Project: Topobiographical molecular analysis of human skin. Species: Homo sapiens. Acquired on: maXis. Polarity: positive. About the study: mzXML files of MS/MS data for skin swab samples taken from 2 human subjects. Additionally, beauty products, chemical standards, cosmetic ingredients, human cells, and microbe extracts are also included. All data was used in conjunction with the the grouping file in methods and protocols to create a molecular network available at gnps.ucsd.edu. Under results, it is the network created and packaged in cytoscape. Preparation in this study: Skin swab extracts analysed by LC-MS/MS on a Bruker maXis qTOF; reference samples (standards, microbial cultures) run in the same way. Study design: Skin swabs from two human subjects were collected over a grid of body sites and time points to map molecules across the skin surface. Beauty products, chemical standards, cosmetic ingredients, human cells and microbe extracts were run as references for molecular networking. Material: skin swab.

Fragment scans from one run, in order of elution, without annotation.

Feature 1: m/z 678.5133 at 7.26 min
strong (>30%): 107.0511 187.1373 189.0980 210.1875 302.9252 337.1036 365.1418 674.5299 675.5359 676.5172

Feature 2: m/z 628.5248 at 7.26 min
strong (>30%): 611.4710 612.4755
medium (5-30%): 133.0862 145.1035 161.1232 177.1100 221.1387 285.2820 329.3028 415.2593

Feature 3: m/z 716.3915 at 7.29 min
strong (>30%): 105.0332 177.0907 377.1953
medium (5-30%): 111.0446 123.0426 178.0957 378.2004 577.3007 578.2966 699.3417

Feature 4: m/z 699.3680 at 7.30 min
strong (>30%): 105.0341 177.0911 377.1956
medium (5-30%): 101.0583 178.0943 337.0993 378.1984 379.2059 505.2395 577.2978

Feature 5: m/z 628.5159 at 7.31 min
strong (>30%): 415.2479 611.4734 612.4799
medium (5-30%): 109.1043 133.0855 163.0609 177.1150 197.2241 266.1705 267.1564

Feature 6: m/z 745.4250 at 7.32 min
strong (>30%): 384.1921 385.1967
medium (5-30%): 233.0759 272.0657 386.2008
weak (<5%): 155.9702 222.1153 403.3471 453.2481 704.3334

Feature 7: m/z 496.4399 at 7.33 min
strong (>30%): 283.1736 479.3942 480.3972
medium (5-30%): 133.0850 177.1131 195.1250 221.1389 284.1824 285.2768 481.4037

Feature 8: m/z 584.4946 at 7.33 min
strong (>30%): 133.0862 285.2779 567.4476 568.4486
medium (5-30%): 134.0874 221.1401 283.2661 371.2278 581.3670 582.3724

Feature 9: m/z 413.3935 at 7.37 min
strong (>30%): 395.3647
medium (5-30%): 97.0677 105.0712 159.1160 195.2190 256.2146 289.2859 396.3669 397.3722 411.3606

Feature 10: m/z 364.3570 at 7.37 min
strong (>30%): 133.0871 151.0966 347.3156
medium (5-30%): 89.0601 152.1026 218.0363 263.1561 285.2816 295.9244 348.3184

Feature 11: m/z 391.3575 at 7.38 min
strong (>30%): 133.0854 195.1221
medium (5-30%): 149.0218 150.0314 151.0978 155.1742 177.1125 197.2284 251.0467 296.2561

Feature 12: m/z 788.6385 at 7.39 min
strong (>30%): 117.0915 133.0884 173.1558 231.1947 289.2351 362.3783 609.9244 771.5750 785.5253 786.5140

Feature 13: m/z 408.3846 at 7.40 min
strong (>30%): 195.1206 251.0462 391.3436 392.3476
medium (5-30%): 133.0864 175.0194 177.1118 196.1293 197.2249 252.0532

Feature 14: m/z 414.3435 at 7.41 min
strong (>30%): 106.0537 133.0006 171.1483 227.1839 260.2034 273.0257 274.0440 354.1743 355.2902 411.3561

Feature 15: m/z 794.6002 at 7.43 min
strong (>30%): 130.9178 133.0847 138.0905 161.0892 182.0536 339.2378 449.3243 470.3198 556.2691 792.5254

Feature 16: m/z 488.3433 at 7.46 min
strong (>30%): 391.3400 392.3436
medium (5-30%): 155.0948 188.1094 195.1233 285.2734 395.1870 408.3633 455.3550 469.3414

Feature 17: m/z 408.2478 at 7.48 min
strong (>30%): 251.0472
medium (5-30%): 175.0143 252.0507 391.3398
weak (<5%): 152.0668 153.0677 253.0574 365.1364 391.2010 392.2008

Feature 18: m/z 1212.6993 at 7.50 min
strong (>30%): 129.0598 177.0895 183.0995 201.1112 377.1967 401.2181
medium (5-30%): 202.1127 545.2449 599.2793 745.3317

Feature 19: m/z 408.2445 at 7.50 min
strong (>30%): 251.0471
medium (5-30%): 152.0592 153.0669 223.1208 233.0419 252.0506 391.2061
weak (<5%): 121.0998 147.0823 215.0228

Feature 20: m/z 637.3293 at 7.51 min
strong (>30%): 133.0993 147.1196 152.0252 239.0429 260.9931 337.0243 393.0849 525.1850 581.2442 582.2534

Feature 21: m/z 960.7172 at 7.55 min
strong (>30%): 309.2793
medium (5-30%): 121.0647 193.1049 310.2819 323.2936 453.1588 559.2803 943.6758 944.6622 957.9888

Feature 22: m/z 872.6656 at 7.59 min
strong (>30%): 309.2797 310.2825
medium (5-30%): 91.0543 109.1008 133.0832 167.1071 334.2867 595.3231 855.5936 856.6108

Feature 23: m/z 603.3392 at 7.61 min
strong (>30%): 142.9371 195.0587 243.1212 483.3669 499.3654 524.4506 525.4621
medium (5-30%): 221.0752 329.2263 469.3673

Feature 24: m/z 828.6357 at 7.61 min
strong (>30%): 309.2794
medium (5-30%): 105.0691 115.1080 147.1185 159.1344 173.1505 310.2819 665.3106 811.5754 812.5848

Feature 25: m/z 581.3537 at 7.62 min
strong (>30%): 501.3755
medium (5-30%): 221.1443 283.2629 502.3782 565.4372 579.3888
weak (<5%): 243.1486 284.2654 496.4184 579.3511

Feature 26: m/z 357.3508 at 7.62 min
strong (>30%): 163.0749 303.3047 321.3141
medium (5-30%): 105.0339 139.1115 139.1462 167.1419 177.1610 181.1598 237.2244

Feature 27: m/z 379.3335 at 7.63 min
strong (>30%): 97.9984 100.0022 131.0839 132.0919 169.0997 313.2083 331.2174 333.2988 341.1887 361.3116

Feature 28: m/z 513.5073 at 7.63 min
strong (>30%): 239.2371 257.2476 275.2555
medium (5-30%): 95.0847 137.1322 221.2254 240.2372 258.2496 276.2641 510.3488

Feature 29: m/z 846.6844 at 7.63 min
strong (>30%): 173.1527 189.1498 231.1984 249.1971 313.2034 411.9371 807.6729 808.0005 829.6195 843.5219

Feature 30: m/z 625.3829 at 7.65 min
strong (>30%): 545.4033 546.4042
medium (5-30%): 501.3727 547.4167 614.9371 623.3932 623.4373
weak (<5%): 89.0601 107.0841 541.4438

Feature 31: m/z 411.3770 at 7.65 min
strong (>30%): 95.0839 105.0688 107.0841 112.9983 129.0749 225.1121 239.1243 364.1783 387.2048 409.3328

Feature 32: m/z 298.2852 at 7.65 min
strong (>30%): 257.2469
medium (5-30%): 110.0964 187.1666 239.2369 240.2413 258.2503 275.2594 276.2619
weak (<5%): 111.0790 209.0419

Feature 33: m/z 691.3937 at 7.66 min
strong (>30%): 571.4172 572.4240 591.4384
medium (5-30%): 142.9385 195.0575 237.0704 239.0859 587.4107 589.4301 611.4606

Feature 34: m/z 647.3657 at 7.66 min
strong (>30%): 141.1680 142.9408 337.1073 347.2592 455.3414 527.3910 528.3947 529.3679 567.3792 625.4277

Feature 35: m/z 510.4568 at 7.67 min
strong (>30%): 133.0859 493.4083 494.4109
medium (5-30%): 103.0532 141.1633 161.1169 283.1750 299.2921 300.2975 495.4081

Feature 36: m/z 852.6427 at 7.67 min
strong (>30%): 169.0868 325.1821 365.1767 448.3303 523.9429 808.0158 848.6424 849.6572 850.0463 850.6407

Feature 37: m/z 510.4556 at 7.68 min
strong (>30%): 283.1785 493.4109 494.4126
medium (5-30%): 133.0855 177.1131 191.1054 299.2964 343.3206 449.3813 485.8176

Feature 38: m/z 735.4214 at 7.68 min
strong (>30%): 615.4444 634.4559 635.4655
medium (5-30%): 235.2037 267.1313 283.1119 312.2170 366.1498 616.4435 655.5072

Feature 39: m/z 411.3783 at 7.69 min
strong (>30%): 107.0840 121.1019 157.1024 176.1127 183.1740 185.1327 201.1213 251.0459 280.9502 396.4186

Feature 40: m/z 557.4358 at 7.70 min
strong (>30%): 133.0860 207.0316 223.0592 225.0446 227.1667 371.0989 372.1096 373.0948 548.8983 549.4047

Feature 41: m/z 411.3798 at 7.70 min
strong (>30%): 105.0650 107.9808 109.0993 119.0931 130.0479 173.0968 364.9373 389.2141 396.3697 396.4196

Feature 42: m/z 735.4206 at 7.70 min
strong (>30%): 615.4446 616.4458 634.4615 733.4750
medium (5-30%): 186.8844 199.1945 265.1431 439.3291 633.4468 635.4526

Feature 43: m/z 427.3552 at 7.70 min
strong (>30%): 117.0688 201.1608 205.1976 227.0790 273.0202 393.3514 408.3560 411.3360 415.1918 425.3527

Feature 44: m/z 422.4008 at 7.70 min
strong (>30%): 195.1221 405.3569
medium (5-30%): 97.1029 133.0863 151.0984 177.1126 251.0463 300.2888 406.3612 407.3652

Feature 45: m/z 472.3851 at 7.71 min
strong (>30%): 121.1041 191.1759 201.1579 259.9565 277.1503 433.3514 441.3562 453.3332 470.3240 470.3557

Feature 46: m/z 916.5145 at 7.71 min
strong (>30%): 565.9637 677.9739 789.9882
medium (5-30%): 177.0906 247.9312 250.9101 319.9298 321.9317 433.9416 545.9490

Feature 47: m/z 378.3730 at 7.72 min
strong (>30%): 151.0968 361.3326
medium (5-30%): 107.0710 133.0855 152.0977 211.2408 299.2899 317.3033 339.1873 361.2916

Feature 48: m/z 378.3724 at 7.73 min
strong (>30%): 151.0963 361.3303
medium (5-30%): 133.0861 141.1610 189.0041 339.1850 340.1907 357.1930 362.3310 363.3375

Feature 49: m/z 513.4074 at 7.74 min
strong (>30%): 384.2333 504.8745 505.3739 505.8765 507.3553 507.8564
medium (5-30%): 111.1158 392.7518 471.3467 508.3529

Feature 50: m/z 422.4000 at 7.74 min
strong (>30%): 111.1189 151.0975 178.1157 251.0481 253.2243 257.1562 262.1185 340.2833 360.7640 405.3609

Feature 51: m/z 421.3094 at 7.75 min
strong (>30%): 339.2858
medium (5-30%): 133.0873 195.1220 240.2495 251.0433 340.2911 341.1743 341.3005 405.3566 419.3167

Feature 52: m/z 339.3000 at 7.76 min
strong (>30%): 337.1064
medium (5-30%): 123.1167 139.1181 143.9765 149.1342 164.8711 185.0463 190.9974 191.0661 269.1142

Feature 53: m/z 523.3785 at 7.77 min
strong (>30%): 309.2791 521.3472
medium (5-30%): 132.0851 133.0901 189.1597 310.3089 480.4066 503.3903 520.4218 521.2093

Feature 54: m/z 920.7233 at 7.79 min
strong (>30%): 321.9295 341.9356 565.9640 677.9772 789.9918
medium (5-30%): 247.9332 433.9402 453.9473 545.9611 657.9680

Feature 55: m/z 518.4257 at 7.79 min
strong (>30%): 227.1288 245.1405 313.2725 483.3653
medium (5-30%): 228.1326 243.1232 246.1438 314.2762 481.3637 516.3663

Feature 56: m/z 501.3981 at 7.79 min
strong (>30%): 227.1271 228.1321 245.1388 313.2735 483.3664
medium (5-30%): 97.1029 171.1015 243.1274 455.3455 484.3672

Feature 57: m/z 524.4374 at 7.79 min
strong (>30%): 199.1309 227.1360 245.2302 285.2805 401.2254 479.3915 480.3999 521.2097 521.3474 522.3496

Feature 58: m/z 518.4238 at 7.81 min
strong (>30%): 227.1282 245.1375 313.2731 481.3540 482.3559 483.3697 484.3723
medium (5-30%): 243.1239 244.1203 314.2785

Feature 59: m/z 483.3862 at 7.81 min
strong (>30%): 121.0386 189.1126 201.1524 203.1226 227.1246 279.2367 317.2256 463.4250 481.3136 481.3550

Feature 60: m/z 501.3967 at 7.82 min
strong (>30%): 227.1277 245.1380 313.2724 483.3669 484.3704
medium (5-30%): 107.0882 181.1213 314.2728 485.3653 499.3629
